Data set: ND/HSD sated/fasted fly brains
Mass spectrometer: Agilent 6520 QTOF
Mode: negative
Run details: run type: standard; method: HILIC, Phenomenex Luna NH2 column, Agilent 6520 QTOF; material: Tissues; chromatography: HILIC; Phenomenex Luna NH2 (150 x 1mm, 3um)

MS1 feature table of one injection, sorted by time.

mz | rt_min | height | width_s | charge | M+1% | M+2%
195.038 | 22.83 | 5.7e2 | 8 | - | - | -
262.965 | 22.83 | 5.6e2 | 7 | - | - | -
252.923 | 22.85 | 1.2e3 | 25 | - | - | -
541.953 | 22.85 | 1.2e3 | 13 | - | - | -
467.977 | 22.85 | 1.0e3 | 10 | - | - | -
285.048 | 22.85 | 1.0e3 | 27 | - | - | -
435.119 | 22.85 | 9.4e2 | 8 | - | - | -
458.829 | 22.85 | 9.2e2 | 26 | - | - | -
312.982 | 22.85 | 9.0e2 | 16 | - | - | -
345.004 | 22.85 | 7.9e2 | 19 | - | - | -
192.022 | 22.85 | 7.9e2 | 27 | - | - | -
254.904 | 22.85 | 7.3e2 | 18 | - | - | -
525.982 | 22.85 | 6.6e2 | 10 | - | - | -
328.048 | 22.85 | 6.3e2 | 10 | - | - | -
719.917 | 22.85 | 5.7e2 | 6 | - | - | -
116.026 | 22.85 | 5.2e2 | 5 | - | - | -
486.858 | 22.85 | 5.1e2 | 14 | - | - | -
533.812 | 22.86 | 1.3e3 | 23 | - | - | -
637.939 | 22.86 | 1.0e3 | 14 | - | - | -
455.833 | 22.86 | 8.5e2 | 11 | - | - | -
595.780 | 22.86 | 6.3e2 | 15 | - | - | -
520.845 | 22.86 | 6.0e2 | 9 | - | - | -
478.876 | 22.86 | 6.0e2 | 10 | - | - | -
558.069 | 22.86 | 5.9e2 | 12 | - | - | -
276.876 | 22.86 | 5.2e2 | 5 | - | - | -
579.813 | 22.88 | 6.2e2 | 15 | - | - | -
247.044 | 22.88 | 5.9e2 | 13 | - | - | -
199.001 | 22.88 | 5.2e2 | 14 | - | - | -
638.783 | 22.88 | 5.1e2 | 25 | - | - | -
339.895 | 22.90 | 7.3e2 | 14 | - | - | -
260.916 | 22.90 | 6.0e2 | 8 | - | - | -
285.100 | 22.91 | 7.3e2 | 28 | - | - | -
374.853 | 22.91 | 6.0e2 | 9 | - | - | -
450.832 | 22.91 | 5.1e2 | 12 | - | - | -
133.011 | 22.93 | 5.4e2 | 7 | - | - | -
208.069 | 22.95 | 1.0e3 | 156 | - | - | -
270.933 | 22.96 | 9.9e2 | 21 | - | - | -
312.985 | 22.96 | 8.0e2 | 5 | - | - | -
117.005 | 22.96 | 5.7e2 | 9 | - | - | -
416.959 | 22.96 | 5.7e2 | 71 | - | - | -
115.077 | 22.96 | 5.5e2 | 25 | - | - | -
248.972 | 22.98 | 8.2e2 | 21 | - | - | -
216.911 | 22.98 | 6.9e2 | 12 | - | - | -
98.952 | 22.98 | 5.2e2 | 12 | - | - | -
285.049 | 23.00 | 1.3e3 | 12 | - | - | -
350.854 | 23.00 | 5.8e2 | 8 | - | - | -
348.858 | 23.00 | 5.6e2 | 32 | - | - | -
365.888 | 23.03 | 6.6e2 | 18 | - | - | -
329.029 | 23.03 | 6.4e2 | 14 | - | - | -
270.930 | 23.05 | 1.1e3 | 25 | - | - | -
629.745 | 23.05 | 6.1e2 | 10 | - | - | -
168.963 | 23.05 | 6.0e2 | 17 | - | - | -
596.778 | 23.05 | 5.7e2 | 15 | - | - | -
444.864 | 23.05 | 5.3e2 | 9 | - | - | -
807.983 | 23.05 | 5.1e2 | 7 | - | - | -
595.773 | 23.06 | 6.2e2 | 8 | - | - | -
268.899 | 23.06 | 5.2e2 | 19 | - | - | -
287.910 | 23.08 | 1.0e3 | 11 | - | - | -
628.745 | 23.08 | 7.7e2 | 50 | - | - | -
374.858 | 23.08 | 7.5e2 | 38 | - | - | -
235.921 | 23.08 | 5.7e2 | 7 | - | - | -
229.011 | 23.08 | 5.4e2 | 11 | - | - | -
330.845 | 23.10 | 6.5e2 | 18 | - | - | -
494.941 | 23.10 | 6.4e2 | 29 | - | - | -
271.880 | 23.10 | 6.1e2 | 9 | - | - | -
1062.021 | 23.10 | 5.4e2 | 10 | - | - | -
215.916 | 23.10 | 5.2e2 | 8 | - | - | -
1034.990 | 23.11 | 1.0e3 | 185 | - | - | -
290.911 | 23.11 | 6.8e2 | 9 | - | - | -
595.780 | 23.11 | 6.3e2 | 20 | - | - | -
175.958 | 23.11 | 5.5e2 | 13 | - | - | -
123.036 | 23.11 | 5.3e2 | 13 | - | - | -
276.876 | 23.13 | 7.6e2 | 18 | - | - | -
134.973 | 23.13 | 6.5e2 | 27 | - | - | -
227.199 | 23.13 | 6.4e2 | 13 | - | - | -
260.920 | 23.16 | 7.2e2 | 26 | - | - | -
314.892 | 23.16 | 5.7e2 | 12 | - | - | -
211.924 | 23.16 | 5.6e2 | 25 | - | - | -
176.045 | 23.18 | 1.3e3 | 55 | - | - | -
318.885 | 23.18 | 9.5e2 | 23 | - | - | -
94.981 | 23.18 | 7.6e2 | 60 | - | - | -
294.989 | 23.18 | 6.0e2 | 13 | - | - | -
373.865 | 23.18 | 5.6e2 | 23 | - | - | -
784.145 | 23.18 | 5.2e2 | 20 | - | - | -
537.801 | 23.18 | 5.1e2 | 9 | - | - | -
259.924 | 23.20 | 1.1e3 | 13 | - | - | -
352.999 | 23.20 | 5.4e2 | 11 | - | - | -
362.048 | 23.21 | 9.0e2 | 12 | - | - | -
211.918 | 23.21 | 6.4e2 | 23 | - | - | -
536.894 | 23.23 | 1.4e3 | 10 | - | - | -
415.874 | 23.23 | 9.8e2 | 18 | - | - | -
246.965 | 23.23 | 9.0e2 | 11 | - | - | -
440.884 | 23.23 | 8.3e2 | 9 | - | - | -
362.936 | 23.23 | 8.3e2 | 9 | - | - | -
322.927 | 23.23 | 5.7e2 | 15 | - | - | -
630.795 | 23.23 | 5.7e2 | 10 | - | - | -
247.038 | 23.23 | 5.6e2 | 13 | - | - | -
672.750 | 23.23 | 5.5e2 | 36 | - | - | -
355.854 | 23.23 | 5.3e2 | 17 | - | - | -
404.975 | 23.25 | 1.3e3 | 10 | - | - | -
291.086 | 23.25 | 1.2e3 | 13 | - | - | -
656.803 | 23.25 | 6.8e2 | 6 | - | - | -
454.921 | 23.25 | 6.5e2 | 7 | - | - | -
382.968 | 23.25 | 6.1e2 | 9 | - | - | -
346.057 | 23.25 | 6.0e2 | 10 | - | - | -
129.020 | 23.25 | 5.8e2 | 8 | - | - | -
380.942 | 23.25 | 5.3e2 | 8 | - | - | -
614.870 | 23.25 | 5.3e2 | 7 | - | - | -
416.874 | 23.26 | 7.4e2 | 11 | - | - | -
175.954 | 23.26 | 6.4e2 | 13 | - | - | -
416.956 | 23.26 | 5.2e2 | 12 | - | - | -
339.154 | 23.28 | 8.0e2 | 12 | - | - | -
496.901 | 23.28 | 6.1e2 | 9 | - | - | -
638.789 | 23.28 | 5.6e2 | 18 | - | - | -
235.922 | 23.28 | 5.5e2 | 5 | - | - | -
78.960 | 23.28 | 5.2e2 | 10 | - | - | -
259.021 | 23.30 | 9.4e2 | 14 | - | - | -
96.970 | 23.30 | 8.9e2 | 18 | - | - | -
372.965 | 23.30 | 6.7e2 | 16 | - | - | -
532.894 | 23.30 | 5.1e2 | 13 | - | - | -
408.870 | 23.30 | 5.0e2 | 8 | - | - | -
116.962 | 23.31 | 1.2e3 | 148 | - | - | -
285.046 | 23.31 | 1.1e3 | 19 | - | - | -
313.897 | 23.31 | 7.7e2 | 20 | - | - | -
174.058 | 23.31 | 7.7e2 | 34 | - | - | -
476.926 | 23.31 | 6.0e2 | 9 | - | - | -
117.014 | 23.31 | 5.4e2 | 6 | - | - | -
516.810 | 23.31 | 5.3e2 | 12 | - | - | -
518.848 | 23.33 | 1.0e3 | 33 | - | - | -
248.973 | 23.33 | 8.7e2 | 25 | - | - | -
320.064 | 23.35 | 1.3e3 | 13 | - | - | -
253.019 | 23.35 | 9.7e2 | 14 | - | - | -
318.889 | 23.35 | 9.6e2 | 18 | - | - | -
302.053 | 23.35 | 7.5e2 | 12 | - | - | -
416.870 | 23.35 | 7.3e2 | 30 | - | - | -
209.934 | 23.35 | 6.5e2 | 27 | - | - | -
283.263 | 23.35 | 6.4e2 | 61 | - | - | -
463.976 | 23.35 | 5.4e2 | 6 | - | - | -
613.784 | 23.35 | 5.0e2 | 19 | - | - | -
413.833 | 23.36 | 1.3e3 | 6 | - | - | -
167.020 | 23.36 | 7.2e2 | 8 | - | - | -
742.073 | 23.38 | 7.3e2 | 11 | - | - | -
193.053 | 23.38 | 5.3e2 | 8 | - | - | -
455.835 | 23.40 | 8.6e2 | 24 | - | - | -
193.048 | 23.40 | 7.3e2 | 9 | - | - | -
289.911 | 23.40 | 6.7e2 | 21 | - | - | -
353.001 | 23.41 | 6.2e2 | 7 | - | - | -
177.042 | 23.41 | 5.9e2 | 7 | - | - | -
133.011 | 23.41 | 5.4e2 | 11 | - | - | -
233.060 | 23.43 | 7.9e2 | 21 | - | - | -
596.793 | 23.43 | 6.3e2 | 17 | - | - | -
296.888 | 23.43 | 5.5e2 | 6 | - | - | -
248.869 | 23.43 | 5.5e2 | 6 | - | - | -
551.777 | 23.45 | 7.9e2 | 6 | - | - | -
120.039 | 23.45 | 6.4e2 | 15 | - | - | -
312.980 | 23.46 | 9.2e2 | 14 | - | - | -
196.992 | 23.46 | 5.6e2 | 11 | - | - | -
313.903 | 23.46 | 5.6e2 | 17 | - | - | -
209.069 | 23.46 | 5.4e2 | 9 | - | - | -
362.051 | 23.46 | 5.1e2 | 8 | - | - | -
257.925 | 23.48 | 1.4e3 | 102 | - | - | -
794.009 | 23.48 | 5.2e2 | 54 | - | - | -
595.770 | 23.50 | 6.7e2 | 9 | - | - | -
253.022 | 23.51 | 9.5e2 | 14 | - | - | -
630.773 | 23.51 | 6.7e2 | 21 | - | - | -
350.856 | 23.51 | 5.6e2 | 36 | - | - | -
416.962 | 23.51 | 5.1e2 | 18 | - | - | -
329.030 | 23.51 | 5.0e2 | 19 | - | - | -
212.914 | 23.53 | 1.3e3 | 72 | - | - | -
211.916 | 23.53 | 8.8e2 | 12 | - | - | -
276.876 | 23.53 | 5.9e2 | 9 | - | - | -
115.075 | 23.53 | 5.8e2 | 20 | - | - | -
285.049 | 23.55 | 8.8e2 | 18 | - | - | -
235.920 | 23.56 | 6.0e2 | 23 | - | - | -
295.888 | 23.58 | 9.7e2 | 43 | - | - | -
175.955 | 23.58 | 8.2e2 | 22 | - | - | -
193.053 | 23.58 | 6.8e2 | 8 | - | - | -
594.778 | 23.60 | 1.3e3 | 12 | - | - | -
287.912 | 23.61 | 1.3e3 | 47 | - | - | -
176.045 | 23.61 | 1.3e3 | 63 | - | - | -
120.038 | 23.61 | 7.8e2 | 21 | - | - | -
285.094 | 23.61 | 7.7e2 | 16 | - | - | -
508.811 | 23.61 | 7.2e2 | 47 | - | - | -
254.905 | 23.61 | 6.0e2 | 22 | - | - | -
551.796 | 23.61 | 5.3e2 | 7 | - | - | -
138.935 | 23.63 | 1.2e3 | 45 | - | - | -
289.030 | 23.63 | 6.8e2 | 16 | - | - | -
211.925 | 23.63 | 5.8e2 | 11 | - | - | -
141.017 | 23.63 | 5.6e2 | 44 | - | - | -
275.879 | 23.65 | 1.0e3 | 60 | - | - | -
442.866 | 23.65 | 9.4e2 | 54 | - | - | -
283.263 | 23.65 | 7.9e2 | 20 | - | - | -
177.040 | 23.65 | 7.5e2 | 52 | - | - | -
656.791 | 23.65 | 7.2e2 | 24 | - | - | -
373.867 | 23.65 | 5.1e2 | 15 | - | - | -
318.888 | 23.66 | 1.0e3 | 23 | - | - | -
595.786 | 23.66 | 6.5e2 | 7 | - | - | -
285.100 | 23.68 | 9.0e2 | 17 | - | - | -
116.927 | 23.68 | 6.0e2 | 15 | - | - | -
168.966 | 23.70 | 7.9e2 | 18 | - | - | -
123.035 | 23.70 | 5.4e2 | 26 | - | - | -
197.039 | 23.71 | 1.4e3 | 44 | - | - | -
374.857 | 23.73 | 6.9e2 | 13 | - | - | -
366.889 | 23.75 | 1.0e3 | 14 | - | - | -
348.861 | 23.75 | 7.1e2 | 10 | - | - | -
306.075 | 23.75 | 6.4e2 | 13 | - | - | -
209.932 | 23.75 | 6.0e2 | 13 | - | - | -
291.089 | 23.75 | 5.5e2 | 11 | - | - | -
330.846 | 23.76 | 8.7e2 | 24 | - | - | -
630.782 | 23.76 | 6.3e2 | 12 | - | - | -
134.972 | 23.78 | 6.4e2 | 15 | - | - | -
289.912 | 23.78 | 5.2e2 | 6 | - | - | -
150.938 | 23.80 | 1.3e3 | 18 | - | - | -
371.537 | 23.80 | 6.7e2 | 15 | 2 | 50 | -
784.152 | 23.80 | 5.5e2 | 10 | - | - | -
272.880 | 23.81 | 1.3e3 | 36 | - | - | -
259.921 | 23.81 | 9.3e2 | 50 | - | - | -
285.045 | 23.83 | 9.0e2 | 19 | - | - | -
195.039 | 23.83 | 7.2e2 | 15 | - | - | -
152.933 | 23.83 | 6.6e2 | 13 | - | - | -
270.931 | 23.85 | 1.1e3 | 30 | - | - | -
332.014 | 23.85 | 1.0e3 | 11 | - | - | -
559.941 | 23.85 | 5.0e2 | 15 | - | - | -
792.103 | 23.86 | 7.3e2 | 16 | - | - | -
630.791 | 23.86 | 6.7e2 | 20 | - | - | -
538.809 | 23.86 | 5.3e2 | 8 | - | - | -
249.022 | 23.86 | 5.3e2 | 5 | - | - | -
285.098 | 23.88 | 8.7e2 | 22 | - | - | -
595.777 | 23.88 | 8.3e2 | 26 | - | - | -
345.009 | 23.88 | 8.2e2 | 34 | - | - | -
396.049 | 23.88 | 7.0e2 | 19 | - | - | -
665.046 | 23.88 | 6.2e2 | 11 | - | - | -
760.076 | 23.90 | 1.1e3 | 16 | - | - | -
656.797 | 23.90 | 9.0e2 | 9 | - | - | -
271.880 | 23.90 | 6.0e2 | 8 | - | - | -
455.837 | 23.91 | 1.2e3 | 29 | - | - | -
612.786 | 23.91 | 1.1e3 | 81 | 1 | 56 | 55
379.534 | 23.91 | 8.6e2 | 6 | - | - | -
373.864 | 23.91 | 8.2e2 | 13 | - | - | -
198.999 | 23.91 | 7.0e2 | 14 | - | - | -
784.146 | 23.91 | 5.9e2 | 21 | - | - | -
168.964 | 23.91 | 5.7e2 | 11 | - | - | -
533.809 | 23.93 | 1.2e3 | 18 | - | - | -
253.018 | 23.93 | 8.6e2 | 6 | - | - | -
516.802 | 23.93 | 5.3e2 | 17 | - | - | -
379.000 | 23.93 | 5.3e2 | 8 | - | - | -
655.788 | 23.93 | 5.1e2 | 23 | - | - | -
416.871 | 23.95 | 1.2e3 | 19 | - | - | -
226.943 | 23.95 | 1.0e3 | 17 | - | - | -
312.979 | 23.95 | 8.9e2 | 6 | - | - | -
778.100 | 23.95 | 7.5e2 | 10 | - | - | -
248.973 | 23.95 | 6.9e2 | 34 | - | - | -
458.922 | 23.95 | 6.5e2 | 8 | - | - | -
997.014 | 23.95 | 5.0e2 | 32 | - | - | -
579.818 | 23.96 | 1.1e3 | 19 | - | - | -
372.969 | 23.96 | 1.1e3 | 17 | - | - | -
553.812 | 23.96 | 9.0e2 | 23 | - | - | -
517.925 | 23.96 | 6.7e2 | 11 | - | - | -
706.987 | 23.96 | 6.4e2 | 21 | - | - | -
798.087 | 23.96 | 5.8e2 | 14 | - | - | -
296.884 | 23.96 | 5.5e2 | 29 | - | - | -
577.819 | 23.98 | 1.2e3 | 20 | - | - | -
408.877 | 23.98 | 1.0e3 | 21 | - | - | -
340.940 | 23.98 | 1.0e3 | 13 | - | - | -
557.948 | 23.98 | 9.5e2 | 18 | - | - | -
580.817 | 23.98 | 9.3e2 | 17 | - | - | -
814.069 | 23.98 | 8.8e2 | 18 | 1 | 35 | -
295.887 | 23.98 | 8.7e2 | 10 | - | - | -
378.528 | 23.98 | 8.4e2 | 10 | - | - | -
554.815 | 23.98 | 8.3e2 | 46 | - | - | -
417.537 | 23.98 | 7.1e2 | 10 | - | - | -
1042.036 | 23.98 | 6.5e2 | 17 | - | - | -
426.539 | 23.98 | 6.1e2 | 12 | - | - | -
794.006 | 23.98 | 5.1e2 | 16 | - | - | -
477.841 | 24.00 | 1.1e3 | 29 | - | - | -
253.022 | 24.00 | 9.8e2 | 18 | - | - | -
983.998 | 24.00 | 8.8e2 | 18 | - | - | -
398.948 | 24.00 | 7.6e2 | 15 | - | - | -
235.918 | 24.00 | 7.5e2 | 16 | - | - | -
450.834 | 24.00 | 7.4e2 | 11 | - | - | -
374.855 | 24.00 | 7.4e2 | 10 | - | - | -
579.504 | 24.00 | 6.4e2 | 18 | - | - | -
440.024 | 24.00 | 5.9e2 | 13 | - | - | -
637.997 | 24.00 | 5.8e2 | 10 | - | - | -
96.969 | 24.00 | 5.7e2 | 23 | - | - | -
486.854 | 24.00 | 5.2e2 | 20 | - | - | -
158.926 | 24.01 | 1.4e3 | 17 | - | - | -
482.029 | 24.01 | 1.2e3 | 12 | 2 | 38 | -
579.965 | 24.01 | 1.1e3 | 8 | - | - | -
461.058 | 24.01 | 1.1e3 | 11 | - | - | -
513.520 | 24.01 | 8.6e2 | 12 | - | - | -
381.084 | 24.01 | 8.1e2 | 15 | - | - | -
537.805 | 24.01 | 6.4e2 | 42 | - | - | -
445.016 | 24.01 | 6.2e2 | 10 | - | - | -
657.938 | 24.01 | 6.0e2 | 14 | - | - | -
818.064 | 24.01 | 6.0e2 | 15 | - | - | -
589.493 | 24.03 | 1.4e3 | 13 | 1 | 48 | -
346.058 | 24.03 | 1.3e3 | 5 | - | - | -
548.502 | 24.03 | 1.1e3 | 9 | - | - | -
656.792 | 24.03 | 1.0e3 | 24 | 1 | 56 | -
753.924 | 24.03 | 7.7e2 | 15 | - | - | -
968.014 | 24.03 | 7.6e2 | 16 | - | - | -
320.025 | 24.03 | 7.2e2 | 10 | - | - | -
352.992 | 24.03 | 6.9e2 | 28 | - | - | -
468.846 | 24.03 | 6.8e2 | 19 | - | - | -
501.008 | 24.03 | 6.2e2 | 12 | - | - | -
115.077 | 24.03 | 5.9e2 | 17 | - | - | -
623.965 | 24.03 | 5.8e2 | 13 | - | - | -
311.905 | 24.05 | 1.4e3 | 9 | - | - | -
517.851 | 24.05 | 1.1e3 | 19 | - | - | -
401.528 | 24.05 | 1.1e3 | 11 | - | - | -
150.936 | 24.05 | 1.0e3 | 6 | - | - | -
598.505 | 24.05 | 1.0e3 | 11 | - | - | -
210.999 | 24.05 | 9.5e2 | 15 | - | - | -
480.976 | 24.05 | 8.8e2 | 16 | - | - | -
580.984 | 24.05 | 8.7e2 | 10 | - | - | -
290.966 | 24.05 | 7.8e2 | 7 | - | - | -
316.972 | 24.05 | 7.2e2 | 17 | - | - | -
339.073 | 24.05 | 7.0e2 | 11 | - | - | -
581.967 | 24.05 | 6.8e2 | 12 | - | - | -
260.920 | 24.05 | 6.8e2 | 62 | - | - | -
424.539 | 24.05 | 6.4e2 | 7 | - | - | -
524.517 | 24.05 | 6.2e2 | 16 | - | - | -
560.802 | 24.05 | 5.4e2 | 14 | - | - | -
352.988 | 24.05 | 5.4e2 | 16 | - | - | -
540.519 | 24.06 | 1.1e3 | 12 | 2 | 58 | -
380.546 | 24.06 | 9.8e2 | 13 | - | - | -
1024.036 | 24.06 | 9.5e2 | 12 | 1 | 46 | -
407.544 | 24.06 | 9.5e2 | 10 | - | - | -
415.543 | 24.06 | 9.4e2 | 11 | - | - | -
542.998 | 24.06 | 9.2e2 | 8 | - | - | -
884.028 | 24.06 | 9.0e2 | 16 | - | - | -
435.041 | 24.06 | 8.7e2 | 6 | - | - | -
908.043 | 24.06 | 7.0e2 | 23 | - | - | -
495.511 | 24.06 | 6.7e2 | 11 | - | - | -
236.914 | 24.06 | 6.6e2 | 21 | - | - | -
1062.016 | 24.06 | 6.2e2 | 36 | - | - | -
316.976 | 24.06 | 6.1e2 | 12 | - | - | -
558.063 | 24.06 | 6.0e2 | 28 | - | - | -
494.528 | 24.06 | 5.5e2 | 14 | - | - | -
501.840 | 24.06 | 5.4e2 | 17 | - | - | -
628.484 | 24.06 | 5.4e2 | 12 | - | - | -
378.991 | 24.06 | 5.3e2 | 7 | - | - | -
510.524 | 24.08 | 7.9e2 | 12 | - | - | -
492.524 | 24.08 | 7.1e2 | 16 | - | - | -
638.009 | 24.08 | 6.8e2 | 6 | - | - | -
549.503 | 24.08 | 6.8e2 | 10 | - | - | -
890.067 | 24.08 | 6.7e2 | 11 | - | - | -
571.486 | 24.08 | 6.5e2 | 11 | - | - | -
734.775 | 24.08 | 5.5e2 | 12 | - | - | -
1084.003 | 24.08 | 5.2e2 | 14 | - | - | -
827.098 | 24.08 | 5.2e2 | 9 | - | - | -
501.527 | 24.10 | 1.3e3 | 14 | - | - | -
346.056 | 24.10 | 1.2e3 | 7 | - | - | -
580.489 | 24.10 | 1.1e3 | 5 | - | - | -
314.891 | 24.10 | 9.7e2 | 8 | - | - | -
500.512 | 24.10 | 9.3e2 | 14 | 3 | 100 | -
354.956 | 24.10 | 9.1e2 | 12 | - | - | -
906.038 | 24.10 | 8.6e2 | 13 | - | - | -
295.885 | 24.10 | 8.2e2 | 13 | - | - | -
638.781 | 24.10 | 8.1e2 | 33 | - | - | -
587.497 | 24.10 | 7.1e2 | 13 | - | - | -
637.491 | 24.10 | 7.0e2 | 12 | - | - | -
492.034 | 24.10 | 5.4e2 | 16 | - | - | -
548.506 | 24.11 | 1.1e3 | 6 | 2 | 72 | -
259.923 | 24.11 | 9.7e2 | 11 | - | - | -
510.518 | 24.11 | 9.5e2 | 12 | - | - | -
440.873 | 24.11 | 9.4e2 | 28 | 1 | 35 | 51
78.959 | 24.11 | 8.8e2 | 17 | - | - | -
357.088 | 24.11 | 7.2e2 | 10 | - | - | -
193.054 | 24.11 | 6.5e2 | 20 | - | - | -
531.518 | 24.11 | 6.1e2 | 15 | - | - | -
868.060 | 24.13 | 9.2e2 | 18 | - | - | -
542.503 | 24.13 | 8.6e2 | 7 | - | - | -
78.962 | 24.13 | 7.1e2 | 7 | - | - | -
313.897 | 24.13 | 7.0e2 | 45 | - | - | -
491.801 | 24.15 | 1.1e3 | 100 | - | - | -
794.009 | 24.15 | 5.4e2 | 60 | - | - | -
881.026 | 24.15 | 5.2e2 | 43 | - | - | -
630.782 | 24.16 | 7.0e2 | 11 | - | - | -
458.829 | 24.18 | 1.1e3 | 6 | - | - | -
553.818 | 24.18 | 8.2e2 | 19 | - | - | -
554.819 | 24.18 | 7.5e2 | 9 | - | - | -
350.855 | 24.18 | 5.9e2 | 11 | - | - | -
271.880 | 24.18 | 5.9e2 | 34 | - | - | -
672.750 | 24.20 | 9.3e2 | 37 | - | - | -
551.794 | 24.21 | 6.1e2 | 6 | - | - | -
593.775 | 24.21 | 5.1e2 | 12 | - | - | -
272.884 | 24.23 | 1.0e3 | 21 | - | - | -
614.793 | 24.23 | 5.4e2 | 9 | - | - | -
348.863 | 24.25 | 6.1e2 | 7 | - | - | -
314.888 | 24.25 | 5.8e2 | 11 | - | - | -
708.772 | 24.25 | 5.8e2 | 49 | - | - | -
276.878 | 24.25 | 5.7e2 | 6 | - | - | -
492.800 | 24.26 | 1.3e3 | 122 | - | - | -
295.889 | 24.26 | 7.8e2 | 9 | - | - | -
306.079 | 24.26 | 5.1e2 | 8 | - | - | -
458.836 | 24.28 | 6.8e2 | 8 | - | - | -
167.027 | 24.28 | 6.6e2 | 7 | - | - | -
1015.985 | 24.28 | 6.0e2 | 11 | - | - | -
